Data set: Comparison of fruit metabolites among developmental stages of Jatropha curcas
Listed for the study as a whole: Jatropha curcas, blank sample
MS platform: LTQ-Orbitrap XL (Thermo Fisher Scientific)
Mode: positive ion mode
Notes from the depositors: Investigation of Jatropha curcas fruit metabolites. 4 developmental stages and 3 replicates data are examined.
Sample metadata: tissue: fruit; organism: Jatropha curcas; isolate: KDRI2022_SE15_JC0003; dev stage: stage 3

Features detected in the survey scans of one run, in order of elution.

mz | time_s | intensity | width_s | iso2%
233.024 | 509 | 8.5e4 | 62 | -
372.545 | 509 | 6.7e4 | 26 | -
379.081 | 509 | 4.4e4 | 30 | -
199.029 | 513 | 6.1e4 | 108 | -
162.071 | 513 | 6.1e4 | 96 | -
608.619 | 513 | 5.4e4 | 18 | -
159.025 | 513 | 3.9e4 | 26 | -
150.020 | 513 | 3.7e4 | 52 | -
141.959 | 515 | 1.3e5 | 118 | -
139.531 | 515 | 6.5e4 | 62 | -
173.056 | 515 | 5.5e4 | 26 | -
143.050 | 515 | 4.8e4 | 56 | -
269.081 | 517 | 6.5e4 | 54 | -
135.065 | 517 | 4.3e4 | 26 | -
835.410 | 517 | 3.9e4 | 51 | -
125.986 | 519 | 5.5e4 | 64 | -
280.995 | 519 | 4.2e4 | 60 | -
136.062 | 521 | 1.8e5 | 42 | -
244.093 | 521 | 1.3e5 | 20 | -
1147.757 | 521 | 7.1e4 | 52 | -
563.934 | 523 | 4.0e4 | 16 | -
176.032 | 524 | 1.1e5 | 62 | -
553.261 | 526 | 6.1e4 | 12 | -
166.035 | 528 | 8.2e4 | 142 | -
415.198 | 528 | 3.7e4 | 26 | -
256.129 | 530 | 2.0e5 | 31 | -
295.060 | 530 | 4.8e4 | 20 | -
202.029 | 530 | 4.5e4 | 16 | -
179.064 | 530 | 3.9e4 | 108 | -
415.448 | 530 | 3.9e4 | 30 | -
175.024 | 532 | 3.4e5 | 10 | -
307.024 | 532 | 6.8e4 | 16 | -
207.008 | 532 | 3.9e4 | 14 | -
221.060 | 535 | 4.6e4 | 16 | -
136.508 | 537 | 9.3e4 | 14 | -
160.097 | 538 | 1.8e5 | 32 | -
129.018 | 538 | 9.0e4 | 17 | -
157.013 | 538 | 6.5e4 | 20 | -
541.281 | 540 | 1.7e5 | 329 | -
306.988 | 540 | 1.3e5 | 28 | -
157.021 | 540 | 1.3e5 | 26 | -
906.930 | 540 | 6.8e4 | 23 | -
398.059 | 540 | 6.7e4 | 42 | -
437.973 | 540 | 6.6e4 | 17 | -
308.523 | 540 | 3.8e4 | 15 | -
210.056 | 540 | 3.7e4 | 5 | -
212.008 | 542 | 2.4e5 | 18 | -
302.039 | 542 | 1.4e5 | 21 | -
281.008 | 542 | 9.2e4 | 28 | -
238.092 | 542 | 9.1e4 | 27 | -
236.999 | 542 | 5.4e4 | 28 | -
407.031 | 542 | 5.2e4 | 18 | -
235.003 | 542 | 4.9e4 | 23 | -
378.044 | 542 | 4.3e4 | 38 | -
204.019 | 542 | 4.1e4 | 18 | -
817.032 | 542 | 4.0e4 | 15 | -
323.055 | 544 | 2.6e5 | 30 | -
188.128 | 544 | 2.2e5 | 25 | -
308.021 | 544 | 2.1e5 | 15 | -
601.046 | 544 | 1.8e5 | 13 | -
206.026 | 544 | 1.4e5 | 36 | -
404.035 | 544 | 5.6e4 | 9 | -
402.088 | 544 | 5.0e4 | 15 | -
589.083 | 546 | 2.3e5 | 21 | -
147.029 | 546 | 1.6e5 | 18 | -
407.043 | 546 | 1.3e5 | 15 | -
438.981 | 546 | 1.2e5 | 17 | -
385.061 | 546 | 5.9e4 | 13 | -
379.045 | 546 | 4.8e4 | 36 | -
676.617 | 546 | 4.7e4 | 13 | -
427.017 | 546 | 4.6e4 | 30 | -
309.022 | 547 | 1.7e5 | 40 | -
136.508 | 547 | 1.4e5 | 21 | -
287.980 | 547 | 1.2e5 | 26 | -
612.607 | 547 | 9.8e4 | 36 | -
1103.703 | 547 | 8.8e4 | 427 | -
541.615 | 547 | 8.8e4 | 7 | -
906.429 | 547 | 8.3e4 | 17 | -
1101.696 | 549 | 3.6e5 | 789 | -
312.980 | 551 | 5.1e4 | 34 | -
116.053 | 555 | 6.8e4 | 208 | -
102.013 | 555 | 5.9e4 | 36 | -
812.419 | 557 | 1.1e5 | 29 | -
269.247 | 557 | 7.0e4 | 217 | -
269.081 | 557 | 5.7e4 | 26 | -
177.034 | 559 | 4.4e5 | 34 | -
204.027 | 559 | 1.6e5 | 27 | -
119.107 | 559 | 9.1e4 | 294 | -
195.063 | 559 | 7.3e4 | 29 | -
267.268 | 561 | 8.4e4 | 155 | -
122.126 | 563 | 2.3e5 | 285 | -
125.986 | 563 | 5.8e4 | 31 | -
297.058 | 565 | 1.4e5 | 16 | -
130.526 | 565 | 9.5e4 | 31 | -
411.951 | 565 | 6.6e4 | 10 | -
106.992 | 565 | 6.2e4 | 29 | -
241.216 | 565 | 5.6e4 | 190 | -
578.597 | 565 | 4.7e4 | 14 | -
385.092 | 567 | 1.9e5 | 27 | -
611.287 | 567 | 1.5e5 | 350 | -
